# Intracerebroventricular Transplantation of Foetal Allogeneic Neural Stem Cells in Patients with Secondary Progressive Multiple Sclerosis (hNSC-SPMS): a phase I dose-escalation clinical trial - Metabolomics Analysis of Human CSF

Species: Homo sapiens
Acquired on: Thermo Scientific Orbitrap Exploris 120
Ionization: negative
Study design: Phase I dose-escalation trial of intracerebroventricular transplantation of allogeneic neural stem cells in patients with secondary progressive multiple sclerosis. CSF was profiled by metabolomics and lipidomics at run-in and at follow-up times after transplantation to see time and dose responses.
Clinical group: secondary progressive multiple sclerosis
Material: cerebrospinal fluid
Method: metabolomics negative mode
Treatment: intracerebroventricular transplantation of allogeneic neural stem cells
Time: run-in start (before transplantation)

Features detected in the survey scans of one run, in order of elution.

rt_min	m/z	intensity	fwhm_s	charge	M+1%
2.52	341.270	1.4e5	1	-	-
2.52	600.110	1.2e5	2	-	-
2.52	650.125	9.5e4	2	-	-
2.52	601.109	9.2e4	2	-	-
2.52	147.947	8.9e4	6	-	-
2.52	223.082	8.0e4	5	-	-
2.52	168.989	7.9e4	5	-	-
2.52	565.109	7.6e4	2	-	-
2.52	732.117	7.3e4	2	-	-
2.52	353.200	7.1e4	3	-	-
2.52	590.338	7.0e4	3	-	-
2.52	341.174	1.1e6	7	-	-
2.52	597.081	6.3e5	1	1	45
2.52	366.223	4.7e5	6	-	-
2.52	633.057	4.6e5	1	1	45
2.52	669.121	3.5e5	3	1	63
2.52	461.116	2.9e5	7	-	-
2.52	536.381	2.6e5	6	1	36
2.52	633.459	2.2e5	1	-	-
2.52	705.097	2.2e5	3	1	69
2.52	537.114	1.6e5	2	-	-
2.52	805.105	1.5e5	7	1	43
2.52	299.202	1.3e5	1	-	-
2.52	531.391	9.0e4	1	-	-
2.52	173.046	7.6e4	2	-	-
2.52	279.164	7.5e4	3	-	-
2.53	417.341	5.7e5	18	1	24
2.53	367.215	2.7e5	5	-	-
2.53	401.141	8.7e4	6	-	-
2.53	485.271	8.5e4	3	-	-
2.53	344.175	8.4e4	2	-	-
2.53	146.035	7.7e4	2	-	-
2.53	65.015	8.7e5	1	-	-
2.53	143.991	1.2e5	6	-	-
2.53	329.288	1.2e5	5	-	-
2.53	156.912	1.2e5	5	-	-
2.53	142.020	1.2e5	6	-	-
2.53	163.040	1.0e5	5	-	-
2.53	701.540	8.6e4	4	-	-
2.53	201.958	7.5e4	3	-	-
2.53	117.056	7.2e4	2	-	-
2.54	659.081	1.1e6	1	1	55
2.54	575.070	1.0e6	1	1	45
2.54	662.056	9.6e5	1	1	44
2.54	347.244	7.9e5	1	1	17
2.54	557.059	7.9e5	1	1	49
2.54	567.088	5.3e5	1	-	-
2.54	136.863	4.9e5	8	-	-
2.54	602.089	3.7e5	1	-	-
2.54	645.066	2.4e5	1	-	-
2.54	509.010	2.3e5	1	-	-
2.54	716.996	2.0e5	2	-	-
2.54	717.996	1.7e5	1	-	-
2.54	569.086	1.5e5	1	-	-
2.54	718.994	1.3e5	1	-	-
2.54	248.582	1.2e5	3	-	-
2.54	157.123	1.1e5	5	-	-
2.54	227.202	9.7e4	3	-	-
2.54	569.329	7.5e4	4	-	-
2.55	213.186	1.1e6	1	1	12
2.55	543.482	2.7e5	1	-	-
2.55	417.322	1.9e5	7	-	-
2.55	295.189	1.2e5	1	-	-
2.55	256.236	1.1e5	6	-	-
2.55	309.174	9.7e4	6	-	-
2.55	367.270	9.4e4	5	-	-
2.55	520.393	8.6e4	5	-	-
2.55	575.175	3.1e5	1	-	-
2.55	677.550	1.5e5	7	-	-
2.55	594.375	1.1e5	6	-	-
2.55	121.030	8.5e4	5	-	-
2.55	543.007	7.2e4	1	-	-
2.55	510.060	8.7e5	2	1	34
2.55	659.027	5.7e5	2	1	54
2.55	525.059	4.6e5	1	-	-
2.55	652.087	3.5e5	1	1	47
2.55	676.108	2.4e5	1	-	-
2.55	595.102	2.3e5	2	-	-
2.55	281.249	1.2e5	5	-	-
2.55	597.099	7.6e4	2	-	-
2.55	261.985	7.5e4	4	-	-
2.56	487.034	7.0e5	1	1	24
2.56	226.007	5.0e5	2	-	-
2.56	785.054	3.5e5	1	1	66
2.56	451.058	2.3e5	1	-	-
2.56	94.981	1.9e5	7	-	-
2.56	702.597	1.3e5	6	-	-
2.56	897.154	6.8e4	2	-	-
2.56	671.045	4.1e5	1	-	-
2.57	553.109	1.4e6	1	-	-
2.57	325.184	1.1e6	19	-	-
2.57	377.004	6.8e5	1	-	-
2.57	525.077	6.0e5	1	-	-
2.57	451.040	5.4e5	1	-	-
2.57	509.064	2.9e5	1	-	-
2.57	585.528	2.2e5	3	-	-
2.57	725.087	1.4e6	1	1	74
2.57	373.045	1.3e6	2	-	-
2.57	534.409	1.0e6	3	-	-
2.57	91.021	9.1e5	1	-	-
2.57	150.009	8.7e5	1	-	-
2.57	226.062	8.6e5	1	-	-
2.57	211.046	7.7e5	1	-	-
2.57	321.063	7.5e5	2	-	-
2.57	227.022	7.4e5	1	-	-
2.57	285.065	7.2e5	1	-	-
2.57	300.026	5.7e5	1	-	-
2.57	74.990	5.0e5	1	-	-
2.57	359.047	5.0e5	1	-	-
2.57	74.991	5.0e5	1	-	-
2.57	301.023	4.5e5	1	-	-
2.57	299.099	4.5e5	2	-	-
2.57	127.001	3.9e5	2	-	-
2.57	729.083	3.8e5	1	-	-
2.57	473.385	3.2e5	15	-	-
2.57	375.042	3.1e5	2	-	-
2.58	533.352	7.4e5	2	-	-
2.58	343.171	4.7e5	7	-	-
2.58	408.269	2.1e5	2	-	-
2.58	147.959	2.0e5	4	-	-
2.58	118.969	1.9e5	3	-	-
2.58	80.917	5.6e5	29	-	-
2.58	275.054	3.6e5	4	-	-
2.58	277.051	2.7e5	2	-	-
2.58	112.015	2.5e5	2	-	-
2.58	93.020	2.2e5	4	-	-
2.58	180.034	2.0e5	2	-	-
2.59	297.244	3.7e5	2	-	-
2.59	869.166	1.5e6	2	1	86
2.59	595.102	6.4e5	1	1	47
2.59	587.339	6.1e5	2	1	35
2.59	896.184	4.9e5	3	1	82
2.59	536.381	2.7e5	1	-	-
2.59	470.261	4.4e5	1	-	-
2.59	71.014	8.2e4	1	-	-
2.60	425.071	3.0e5	6	-	-
2.60	392.317	1.6e5	3	-	-
2.60	669.175	1.6e5	2	1	54
2.60	171.103	1.3e5	7	-	-
2.60	672.149	1.1e5	1	-	-
2.60	261.985	8.2e4	5	-	-
2.60	519.104	3.8e5	3	1	42
2.60	368.266	2.6e5	11	-	-
2.60	721.147	2.1e5	2	-	-
2.60	709.056	1.9e5	1	-	-
2.60	609.154	1.3e5	1	-	-
2.60	711.053	1.1e5	2	-	-
2.60	957.152	1.1e5	4	-	-
2.60	723.145	6.9e4	2	-	-
2.61	445.085	1.4e6	1	1	31
2.61	149.010	1.1e6	2	-	-
2.61	513.088	9.7e5	1	1	23
2.61	537.132	5.7e5	1	-	-
2.61	387.061	4.2e5	1	-	-
2.61	166.994	2.4e5	5	-	-
2.61	366.222	2.0e5	2	-	-
2.61	351.203	1.7e5	2	-	-
2.61	540.107	1.7e5	1	-	-
2.61	307.194	1.2e5	2	-	-
2.61	539.129	1.2e5	1	-	-
2.61	367.216	9.4e4	2	-	-
2.61	673.079	8.8e4	4	-	-
2.61	367.270	8.4e4	8	-	-
2.61	613.130	8.3e4	2	-	-
2.61	147.019	7.4e4	4	-	-
2.61	357.014	5.1e5	2	1	22
2.61	239.202	4.5e5	1	-	-
2.61	655.421	2.5e5	1	-	-
2.61	659.027	2.4e5	1	-	-
2.61	87.009	1.9e5	3	-	-
2.61	785.054	1.4e5	2	-	-
2.61	787.052	1.2e5	2	-	-
2.61	786.053	1.2e5	1	-	-
2.61	84.951	7.8e4	10	-	-
2.61	669.121	6.9e4	2	-	-
2.62	573.091	1.3e6	2	-	-
2.62	647.110	1.2e6	1	1	49
2.62	373.063	8.1e5	1	-	-
2.62	575.087	7.0e5	2	1	32
2.62	65.015	5.1e5	5	-	-
2.62	298.046	4.7e5	2	-	-
2.62	674.129	3.7e5	1	-	-
2.62	600.110	3.7e5	2	1	59
2.62	299.044	3.6e5	2	-	-
2.62	315.058	2.5e5	1	-	-
2.62	507.085	2.4e5	1	1	37
2.62	167.837	1.3e5	5	-	-
2.62	277.217	1.3e5	1	-	-
2.62	275.036	1.0e5	7	-	-
2.62	652.105	8.8e4	3	-	-
2.62	372.065	1.0e6	1	-	-
2.62	389.077	7.8e5	1	1	23
2.62	167.020	2.5e5	2	-	-
2.62	581.104	1.6e5	3	1	52
2.62	724.109	1.0e5	1	-	-
2.62	671.045	9.6e4	2	-	-
2.62	750.130	8.7e4	3	-	-
2.62	509.064	8.4e4	2	-	-
2.62	672.045	7.3e4	2	-	-
2.63	894.157	8.3e5	6	-	-
